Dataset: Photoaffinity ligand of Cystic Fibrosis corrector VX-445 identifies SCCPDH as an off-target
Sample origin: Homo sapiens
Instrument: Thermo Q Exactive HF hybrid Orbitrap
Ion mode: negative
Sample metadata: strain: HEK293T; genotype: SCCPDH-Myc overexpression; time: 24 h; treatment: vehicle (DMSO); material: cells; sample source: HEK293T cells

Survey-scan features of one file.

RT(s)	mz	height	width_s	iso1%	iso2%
2	136.862	2.5e5	3	-	-
2	336.859	1.1e6	4	-	-
3	482.789	2.4e5	3	-	-
4	106.041	2.7e5	2	-	-
5	106.041	3.0e5	1	-	-
8	132.867	4.1e5	5	-	-
13	132.867	3.5e5	4	-	-
15	132.867	3.4e5	4	-	-
21	132.867	3.4e5	11	-	-
29	116.928	2.4e5	18	-	-
30	112.985	3.2e5	37	-	-
30	132.867	3.1e5	5	-	-
34	132.867	3.0e5	3	-	-
36	116.928	2.5e5	52	-	-
39	132.867	2.9e5	18	-	-
57	132.867	2.7e5	11	-	-
71	87.003	6.3e5	1	-	-
72	87.003	2.4e6	1	-	-
72	329.047	2.5e5	4	7	7
73	375.052	4.0e5	4	7	6
73	196.996	3.7e5	3	-	-
73	87.004	3.4e6	1	-	-
74	86.007	7.9e5	4	-	-
74	87.003	3.3e6	3	-	-
74	265.148	5.7e5	4	14	5
75	339.200	8.7e5	4	19	5
75	197.807	3.6e5	7	-	-
75	195.810	2.7e5	7	-	-
75	325.184	1.6e6	4	19	5
76	311.169	1.8e6	4	18	5
77	106.040	4.3e5	2	-	-
77	297.153	7.2e5	4	15	-
79	145.051	6.3e5	3	4	-
81	242.176	9.3e5	4	13	-
83	187.097	4.8e5	4	10	-
86	740.548	2.4e5	3	41	11
87	112.985	9.8e5	1	-	-
87	112.985	2.9e6	1	-	-
88	248.080	2.7e5	4	26	-
88	573.391	9.9e5	3	32	6
88	497.168	3.2e5	3	27	8
89	112.985	3.7e6	3	2	-
89	353.049	2.7e5	3	21	-
100	159.066	4.5e5	4	9	-
100	97.066	3.7e5	4	8	-
103	804.578	3.0e5	12	44	-
104	103.040	4.2e5	5	5	-
105	245.093	5.9e6	1	-	-
105	131.034	3.1e5	3	6	-
107	291.099	2.5e5	4	12	-
107	245.093	1.5e7	2	2	4
107	246.096	1.4e6	4	6	5
108	491.194	1.4e6	3	24	8
108	244.087	8.8e5	4	-	-
108	231.931	3.1e5	9	-	-
109	106.040	5.0e5	2	-	-
109	202.108	3.9e5	5	11	-
110	192.066	4.8e5	5	12	-
110	117.055	2.5e5	7	7	-
111	129.055	9.3e5	3	-	-
113	129.055	1.0e6	11	7	-
114	117.018	1.1e6	1	-	-
115	117.018	2.7e6	2	-	-
115	214.880	2.4e5	2	-	-
116	117.018	4.8e6	2	5	-
116	73.029	3.6e5	2	-	-
117	117.019	4.8e6	3	5	1
118	146.965	5.2e5	4	-	-
118	73.029	2.4e5	3	-	-
119	214.880	2.8e5	3	-	-
119	195.905	3.2e5	9	-	-
120	243.899	4.4e6	9	0	39
121	241.899	2.1e6	9	2	-
121	146.965	5.5e5	8	-	-
121	247.892	2.4e5	9	-	-
124	214.880	3.8e5	7	-	-
125	218.103	3.8e5	1	-	-
126	218.103	1.2e6	1	-	-
127	190.054	3.0e5	5	-	-
127	281.099	4.9e5	4	9	-
129	218.103	3.1e6	5	10	1
130	133.991	3.1e5	9	-	-
130	244.100	2.9e5	5	11	-
131	204.017	5.3e5	2	-	-
131	205.013	8.4e5	2	-	-
133	204.017	7.5e5	2	-	-
134	205.013	1.1e6	3	-	-
134	204.017	8.2e5	1	-	-
135	204.017	8.3e5	2	2	2
135	105.017	5.0e5	12	-	-
135	159.008	4.0e5	11	-	-
135	158.011	2.9e5	11	-	-
136	205.013	1.0e6	1	3	2
136	204.017	8.2e5	1	3	4
136	104.021	2.4e5	12	-	-
137	115.039	3.4e5	12	-	-
144	112.985	3.4e5	33	-	-
146	203.034	2.4e5	1	14	33
147	89.024	2.7e7	1	-	-
147	186.045	3.6e6	1	1	31
147	89.024	4.9e7	1	5	-
147	115.020	7.8e5	3	5	-
147	161.026	2.4e5	7	-	-
148	89.024	1.1e8	2	2	-
149	90.028	4.4e6	2	-	-
149	186.045	5.2e6	3	7	25
149	115.020	8.0e5	3	-	-
149	187.041	2.0e7	8	7	1
149	90.028	4.8e6	1	-	-
149	201.038	7.0e5	8	7	-
149	87.009	3.3e5	7	-	-
150	89.024	1.3e8	3	3	1
150	179.055	2.9e5	6	-	-
151	89.024	1.2e8	3	-	-
151	186.045	4.4e6	5	-	-
151	91.029	7.7e5	1	-	-
151	115.020	5.6e5	4	-	-
152	90.028	4.2e6	2	-	-
153	243.968	4.0e5	22	9	-
154	89.024	8.0e7	2	3	-
155	89.024	8.2e7	3	3	-
155	201.038	5.5e5	5	-	-
156	89.024	5.4e7	1	-	-
156	89.024	5.3e7	2	3	-
157	89.024	4.5e7	1	3	-
158	89.024	4.0e7	2	-	-
159	188.045	3.0e5	5	-	-
159	129.018	3.5e5	2	7	-
159	112.985	3.0e5	3	-	-
160	90.028	1.1e6	1	-	-
160	173.008	1.4e6	5	7	1
161	161.045	2.4e5	3	9	-
161	89.024	3.3e7	3	-	-
161	129.018	3.9e5	3	-	-
161	186.045	7.4e5	4	-	-
161	201.038	3.7e5	4	-	-
162	90.028	8.0e5	1	-	-
162	106.041	2.8e5	2	-	-
163	89.024	2.5e7	2	0	-
165	90.028	6.7e5	1	-	-
165	89.024	1.8e7	3	0	-
165	201.038	3.0e5	5	-	-
166	90.028	6.8e5	3	-	-
166	130.050	6.6e5	2	-	-
167	112.985	3.1e5	7	-	-
168	89.024	1.6e7	2	3	-
169	189.057	3.7e5	5	7	-
170	89.024	1.4e7	1	-	-
170	89.024	1.3e7	8	-	-
170	201.038	3.1e5	1	-	-
172	201.038	3.1e5	2	-	-
173	201.038	3.9e5	2	-	-
174	112.985	3.2e5	2	-	-
174	189.057	2.6e5	2	-	-
175	90.028	3.1e5	1	-	-
176	201.038	3.7e5	20	-	-
179	89.024	7.5e6	3	-	-
180	187.041	5.1e5	2	-	-
184	89.024	5.7e6	3	-	-
186	89.024	4.7e6	1	-	-
187	89.024	4.9e6	2	-	-
188	89.024	4.5e6	2	-	-
191	89.024	4.0e6	4	-	-
192	112.985	3.3e5	16	-	-
193	312.095	2.4e5	14	13	-
194	89.024	3.7e6	2	-	-
196	89.024	3.1e6	1	-	-
196	89.024	3.2e6	2	-	-
197	87.009	8.4e5	2	-	-
199	89.024	2.8e6	4	-	-
201	87.009	1.2e6	4	4	-
202	89.024	2.5e6	1	-	-
203	89.024	2.6e6	2	-	-
204	89.024	2.4e6	2	-	-
204	87.009	1.1e6	5	-	-
206	89.024	2.3e6	3	-	-
209	89.024	2.2e6	4	-	-
213	89.025	1.7e6	1	-	-
215	89.024	1.7e6	1	-	-
219	89.024	1.6e6	2	-	-
224	89.024	1.5e6	2	-	-
226	89.024	1.5e6	5	-	-
227	112.985	3.8e5	33	-	-
231	89.024	2.0e6	3	-	-
233	89.024	2.5e6	2	-	-
233	89.024	2.5e6	1	-	-
234	89.024	2.7e6	2	-	-
235	132.867	3.2e5	42	-	-
239	89.024	2.9e6	8	-	-
239	112.985	7.2e5	15	-	-
242	146.045	6.7e5	5	6	-
242	89.025	2.5e6	2	-	-
246	89.024	1.7e6	4	-	-
248	89.024	1.2e6	1	-	-
249	89.024	9.3e5	2	-	-
254	543.131	3.9e5	6	22	-
255	89.024	7.4e5	2	-	-
256	160.841	1.5e6	1	-	-
256	164.835	4.5e5	2	-	-
257	201.801	4.7e5	1	-	-
